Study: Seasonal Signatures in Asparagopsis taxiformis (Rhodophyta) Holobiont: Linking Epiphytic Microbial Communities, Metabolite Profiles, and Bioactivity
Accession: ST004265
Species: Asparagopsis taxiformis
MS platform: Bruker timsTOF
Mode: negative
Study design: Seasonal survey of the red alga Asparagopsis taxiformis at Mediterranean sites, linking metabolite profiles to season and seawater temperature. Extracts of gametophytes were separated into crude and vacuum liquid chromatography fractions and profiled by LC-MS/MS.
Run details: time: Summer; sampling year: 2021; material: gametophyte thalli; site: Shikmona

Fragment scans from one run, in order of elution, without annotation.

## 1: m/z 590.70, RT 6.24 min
peak, mass/charge, rel_int
1, 113.99, 16
2, 114.99, 48
3, 116.93, 100
4, 262.90, 15
5, 264.90, 23
6, 270.83, 28
7, 312.82, 14
8, 314.81, 56
9, 316.81, 18
10, 396.73, 15

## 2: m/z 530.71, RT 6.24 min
peak, mass/charge, rel_int
1, 126.91, 22
2, 250.84, 45
3, 252.83, 51
4, 281.80, 37
5, 283.80, 21
6, 296.82, 100
7, 298.82, 43
8, 362.73, 31
9, 364.73, 53
10, 458.67, 27

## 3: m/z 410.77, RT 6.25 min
peak, mass/charge, rel_int
1, 200.97, 100
2, 220.15, 65

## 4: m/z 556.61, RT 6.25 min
peak, mass/charge, rel_int
1, 126.91, 100
2, 286.80, 52
3, 364.73, 57
4, 366.73, 78
5, 368.71, 56

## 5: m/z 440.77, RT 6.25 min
peak, mass/charge, rel_int
1, 294.90, 100

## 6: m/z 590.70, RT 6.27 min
peak, mass/charge, rel_int
1, 113.99, 31
2, 114.98, 64
3, 116.93, 55
4, 196.91, 25
5, 262.90, 23
6, 264.90, 41
7, 270.82, 38
8, 312.81, 31
9, 314.81, 100
10, 316.81, 40

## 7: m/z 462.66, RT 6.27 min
peak, mass/charge, rel_int
1, 126.90, 100
2, 294.90, 78
3, 333.83, 88
4, 335.83, 80

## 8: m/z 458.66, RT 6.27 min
peak, mass/charge, rel_int
1, 126.91, 100
2, 350.87, 85
3, 364.73, 90

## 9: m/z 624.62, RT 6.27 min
peak, mass/charge, rel_int
1, 114.98, 27
2, 126.90, 100
3, 162.90, 19
4, 164.90, 21
5, 172.84, 17
6, 180.83, 20
7, 622.61, 23
8, 624.59, 18
9, 624.62, 35

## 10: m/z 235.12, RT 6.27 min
peak, mass/charge, rel_int
1, 177.09, 100
2, 235.12, 62

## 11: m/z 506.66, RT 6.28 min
peak, mass/charge, rel_int
1, 126.91, 100

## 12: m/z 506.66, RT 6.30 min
peak, mass/charge, rel_int
1, 126.90, 100

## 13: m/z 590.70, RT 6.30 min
peak, mass/charge, rel_int
1, 113.99, 33
2, 114.98, 100
3, 116.93, 37
4, 126.90, 17
5, 236.90, 12
6, 264.90, 13
7, 272.82, 13
8, 313.82, 23
9, 314.82, 37
10, 316.81, 17

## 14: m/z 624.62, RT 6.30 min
peak, mass/charge, rel_int
1, 112.98, 20
2, 114.99, 27
3, 126.91, 100
4, 292.82, 18
5, 406.81, 23
6, 408.81, 39
7, 624.62, 38

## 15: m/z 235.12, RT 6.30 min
peak, mass/charge, rel_int
1, 218.09, 91
2, 235.12, 100

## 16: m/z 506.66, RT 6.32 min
peak, mass/charge, rel_int
1, 126.90, 100

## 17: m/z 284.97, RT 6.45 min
peak, mass/charge, rel_int
1, 118.04, 100
2, 128.89, 60

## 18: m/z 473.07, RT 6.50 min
peak, mass/charge, rel_int
1, 126.90, 91
2, 460.86, 100

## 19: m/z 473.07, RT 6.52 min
peak, mass/charge, rel_int
1, 307.11, 100

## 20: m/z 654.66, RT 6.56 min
peak, mass/charge, rel_int
1, 126.90, 100

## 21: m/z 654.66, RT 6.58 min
peak, mass/charge, rel_int
1, 126.91, 100
2, 397.81, 46

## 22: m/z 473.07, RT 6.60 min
peak, mass/charge, rel_int
1, 126.91, 100

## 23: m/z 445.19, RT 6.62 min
peak, mass/charge, rel_int
1, 277.18, 94
2, 365.03, 76
3, 409.23, 100

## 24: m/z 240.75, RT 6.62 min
peak, mass/charge, rel_int
1, 240.75, 100

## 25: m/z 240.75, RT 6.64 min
peak, mass/charge, rel_int
1, 138.02, 70
2, 223.07, 100

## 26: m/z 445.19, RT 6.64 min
peak, mass/charge, rel_int
1, 126.91, 100

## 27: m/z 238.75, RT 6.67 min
peak, mass/charge, rel_int
1, 138.07, 49
2, 182.06, 52
3, 211.07, 43
4, 221.07, 62
5, 238.75, 100

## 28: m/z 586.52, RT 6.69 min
peak, mass/charge, rel_int
1, 126.91, 100
2, 514.73, 42

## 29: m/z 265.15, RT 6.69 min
peak, mass/charge, rel_int
1, 126.90, 28
2, 265.15, 100

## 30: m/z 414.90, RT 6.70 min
peak, mass/charge, rel_int
1, 179.01, 100
2, 236.09, 54

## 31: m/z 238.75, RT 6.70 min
peak, mass/charge, rel_int
1, 221.06, 98
2, 238.75, 100

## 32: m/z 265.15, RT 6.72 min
peak, mass/charge, rel_int
1, 265.15, 100

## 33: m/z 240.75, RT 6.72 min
peak, mass/charge, rel_int
1, 240.75, 100

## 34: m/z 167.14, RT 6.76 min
peak, mass/charge, rel_int
1, 111.08, 100

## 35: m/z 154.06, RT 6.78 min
peak, mass/charge, rel_int
1, 111.08, 100

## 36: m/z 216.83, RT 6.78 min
peak, mass/charge, rel_int
1, 172.85, 100

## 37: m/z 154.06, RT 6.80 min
peak, mass/charge, rel_int
1, 139.04, 100

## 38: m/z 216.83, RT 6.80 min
peak, mass/charge, rel_int
1, 172.84, 100

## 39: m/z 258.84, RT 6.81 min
peak, mass/charge, rel_int
1, 168.15, 100
2, 213.19, 83

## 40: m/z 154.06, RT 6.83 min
peak, mass/charge, rel_int
1, 139.04, 100

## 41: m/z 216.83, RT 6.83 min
peak, mass/charge, rel_int
1, 172.84, 100

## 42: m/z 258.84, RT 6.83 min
peak, mass/charge, rel_int
1, 212.14, 100

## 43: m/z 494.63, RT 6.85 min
peak, mass/charge, rel_int
1, 126.91, 100

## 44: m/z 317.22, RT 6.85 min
peak, mass/charge, rel_int
1, 153.09, 18
2, 155.57, 18
3, 171.10, 69
4, 172.10, 16
5, 203.11, 26
6, 212.21, 18
7, 269.21, 55
8, 317.21, 100

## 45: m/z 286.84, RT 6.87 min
peak, mass/charge, rel_int
1, 120.91, 100
2, 242.22, 73

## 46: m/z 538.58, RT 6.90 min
peak, mass/charge, rel_int
1, 121.03, 100
2, 126.91, 69
3, 198.79, 56
4, 248.02, 77
5, 346.21, 51
6, 455.24, 52
7, 457.18, 66

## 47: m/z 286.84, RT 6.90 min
peak, mass/charge, rel_int
1, 120.91, 100
2, 258.84, 84

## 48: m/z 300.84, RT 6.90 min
peak, mass/charge, rel_int
1, 240.08, 100

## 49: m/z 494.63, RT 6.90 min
peak, mass/charge, rel_int
1, 126.91, 100

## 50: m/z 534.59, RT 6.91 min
peak, mass/charge, rel_int
1, 140.87, 100

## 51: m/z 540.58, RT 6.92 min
peak, mass/charge, rel_int
1, 172.84, 100
2, 214.84, 57
3, 291.19, 69

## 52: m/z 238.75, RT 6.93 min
peak, mass/charge, rel_int
1, 221.07, 100
2, 238.75, 48

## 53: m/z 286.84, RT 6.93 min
peak, mass/charge, rel_int
1, 113.79, 54
2, 258.84, 100

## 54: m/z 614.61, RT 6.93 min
peak, mass/charge, rel_int
1, 250.75, 69
2, 252.75, 77
3, 283.81, 17
4, 285.81, 66
5, 287.81, 23
6, 298.84, 44
7, 300.84, 100
8, 301.84, 18
9, 302.83, 43
10, 444.64, 20

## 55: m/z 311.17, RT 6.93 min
peak, mass/charge, rel_int
1, 311.17, 100

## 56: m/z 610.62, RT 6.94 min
peak, mass/charge, rel_int
1, 238.75, 19
2, 248.76, 51
3, 250.75, 100
4, 252.75, 28
5, 283.81, 28
6, 285.81, 50
7, 298.84, 62
8, 300.84, 53
9, 376.75, 26
10, 378.74, 22

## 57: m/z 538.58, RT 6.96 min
peak, mass/charge, rel_int
1, 161.83, 57
2, 240.76, 30
3, 244.84, 31
4, 250.75, 100

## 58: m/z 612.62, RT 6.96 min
peak, mass/charge, rel_int
1, 248.76, 30
2, 250.75, 92
3, 252.75, 80
4, 283.82, 26
5, 285.81, 52
6, 298.84, 61
7, 300.84, 100
8, 378.75, 20
9, 380.74, 23
10, 444.64, 19

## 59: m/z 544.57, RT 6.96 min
peak, mass/charge, rel_int
1, 126.90, 100
2, 254.75, 60

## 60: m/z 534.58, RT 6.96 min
peak, mass/charge, rel_int
1, 126.91, 100
2, 248.75, 41

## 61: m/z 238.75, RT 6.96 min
peak, mass/charge, rel_int
1, 154.06, 54
2, 221.07, 52
3, 238.75, 100

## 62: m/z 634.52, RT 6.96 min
peak, mass/charge, rel_int
1, 126.90, 60
2, 216.83, 34
3, 238.83, 47
4, 250.76, 64
5, 252.75, 100
6, 378.75, 70
7, 380.74, 67
8, 416.67, 58
9, 444.64, 36
10, 538.58, 35

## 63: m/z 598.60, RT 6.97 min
peak, mass/charge, rel_int
1, 190.88, 41
2, 240.83, 59
3, 248.76, 35
4, 250.75, 100
5, 252.75, 82
6, 252.83, 47
7, 298.82, 18
8, 330.74, 18
9, 378.75, 24
10, 444.64, 36

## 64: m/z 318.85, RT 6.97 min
peak, mass/charge, rel_int
1, 318.22, 100

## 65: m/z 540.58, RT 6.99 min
peak, mass/charge, rel_int
1, 164.92, 23
2, 172.84, 30
3, 214.84, 27
4, 250.76, 28
5, 252.75, 100

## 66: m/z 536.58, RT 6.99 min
peak, mass/charge, rel_int
1, 126.91, 62
2, 250.76, 100

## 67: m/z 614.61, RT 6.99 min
peak, mass/charge, rel_int
1, 250.75, 37
2, 252.75, 60
3, 254.75, 15
4, 285.81, 54
5, 287.81, 25
6, 298.84, 28
7, 300.84, 100
8, 302.83, 46
9, 378.75, 15
10, 444.64, 13

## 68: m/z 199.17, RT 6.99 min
peak, mass/charge, rel_int
1, 199.17, 100

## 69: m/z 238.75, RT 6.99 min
peak, mass/charge, rel_int
1, 221.07, 100

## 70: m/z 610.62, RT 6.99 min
peak, mass/charge, rel_int
1, 126.90, 28
2, 248.76, 43
3, 250.75, 100
4, 252.75, 33
5, 283.82, 46
6, 285.81, 49
7, 298.84, 98
8, 300.84, 78
9, 444.63, 26
10, 538.58, 29

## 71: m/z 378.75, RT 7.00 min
peak, mass/charge, rel_int
1, 294.90, 100

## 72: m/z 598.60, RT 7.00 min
peak, mass/charge, rel_int
1, 126.90, 76
2, 240.75, 30
3, 248.75, 26
4, 250.75, 97
5, 252.75, 100
6, 283.80, 31
7, 298.82, 25
8, 378.74, 34
9, 550.03, 34

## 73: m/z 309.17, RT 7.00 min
peak, mass/charge, rel_int
1, 113.10, 30
2, 309.18, 100

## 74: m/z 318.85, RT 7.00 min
peak, mass/charge, rel_int
1, 151.09, 96
2, 209.15, 100

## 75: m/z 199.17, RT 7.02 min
peak, mass/charge, rel_int
1, 199.17, 100

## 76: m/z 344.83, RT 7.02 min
peak, mass/charge, rel_int
1, 126.90, 100
2, 301.06, 7
3, 344.83, 32

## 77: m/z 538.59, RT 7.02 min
peak, mass/charge, rel_int
1, 103.96, 67
2, 126.91, 52
3, 164.92, 49
4, 170.84, 100

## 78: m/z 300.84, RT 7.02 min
peak, mass/charge, rel_int
1, 261.06, 100

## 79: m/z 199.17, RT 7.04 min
peak, mass/charge, rel_int
1, 199.17, 100

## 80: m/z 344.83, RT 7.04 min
peak, mass/charge, rel_int
1, 126.90, 100
2, 344.83, 64

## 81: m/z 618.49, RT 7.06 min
peak, mass/charge, rel_int
1, 252.75, 87
2, 287.81, 52
3, 300.84, 100
4, 302.83, 64
5, 574.98, 43

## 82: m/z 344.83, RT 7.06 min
peak, mass/charge, rel_int
1, 126.90, 100
2, 344.83, 43

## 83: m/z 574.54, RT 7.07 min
peak, mass/charge, rel_int
1, 126.91, 100
2, 182.82, 98

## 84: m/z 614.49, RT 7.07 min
peak, mass/charge, rel_int
1, 126.91, 27
2, 132.91, 26
3, 240.83, 30
4, 250.75, 30
5, 252.75, 72
6, 285.81, 41
7, 287.81, 46
8, 298.84, 58
9, 300.84, 100
10, 302.83, 27

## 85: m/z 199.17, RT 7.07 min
peak, mass/charge, rel_int
1, 199.17, 100

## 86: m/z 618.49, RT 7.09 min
peak, mass/charge, rel_int
1, 190.88, 68
2, 192.88, 100
3, 250.75, 44
4, 252.75, 75
5, 254.75, 81
6, 300.83, 57

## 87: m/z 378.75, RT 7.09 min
peak, mass/charge, rel_int
1, 126.91, 100

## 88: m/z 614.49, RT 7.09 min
peak, mass/charge, rel_int
1, 126.91, 55
2, 190.88, 100
3, 192.88, 34
4, 250.75, 92
5, 252.75, 56
6, 254.75, 30
7, 283.82, 36
8, 300.83, 66
9, 302.83, 62
10, 380.75, 38

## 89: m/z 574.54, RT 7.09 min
peak, mass/charge, rel_int
1, 126.90, 100
2, 126.91, 90
3, 464.98, 100

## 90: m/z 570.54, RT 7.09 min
peak, mass/charge, rel_int
1, 270.82, 100

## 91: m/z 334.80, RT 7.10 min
peak, mass/charge, rel_int
1, 228.93, 100

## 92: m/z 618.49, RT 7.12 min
peak, mass/charge, rel_int
1, 112.99, 41
2, 126.90, 30
3, 190.88, 35
4, 192.88, 100
5, 252.75, 56
6, 254.75, 23
7, 285.82, 27
8, 302.84, 34
9, 545.75, 29
10, 575.19, 28

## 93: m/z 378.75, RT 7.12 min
peak, mass/charge, rel_int
1, 170.84, 100

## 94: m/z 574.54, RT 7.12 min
peak, mass/charge, rel_int
1, 126.90, 100
2, 146.93, 72
3, 250.75, 85

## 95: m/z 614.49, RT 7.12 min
peak, mass/charge, rel_int
1, 126.90, 100
2, 190.87, 67
3, 190.88, 64
4, 250.74, 36
5, 250.75, 74
6, 252.75, 97
7, 283.82, 41
8, 285.81, 70
9, 300.84, 60
10, 302.83, 39

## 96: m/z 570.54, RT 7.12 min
peak, mass/charge, rel_int
1, 145.05, 75
2, 146.93, 100

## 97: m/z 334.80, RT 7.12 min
peak, mass/charge, rel_int
1, 294.90, 100

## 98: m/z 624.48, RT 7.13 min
peak, mass/charge, rel_int
1, 126.90, 100

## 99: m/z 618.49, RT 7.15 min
peak, mass/charge, rel_int
1, 163.09, 16
2, 190.88, 100
3, 192.88, 89
4, 193.88, 25
5, 194.87, 16
6, 220.88, 24
7, 248.75, 21
8, 250.75, 36
9, 252.75, 39
10, 287.81, 18

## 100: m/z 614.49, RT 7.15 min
peak, mass/charge, rel_int
1, 190.88, 52
2, 192.88, 100
3, 217.51, 22
4, 248.75, 33
5, 250.75, 60
6, 285.81, 58
7, 298.84, 32
8, 300.83, 35
9, 380.72, 22
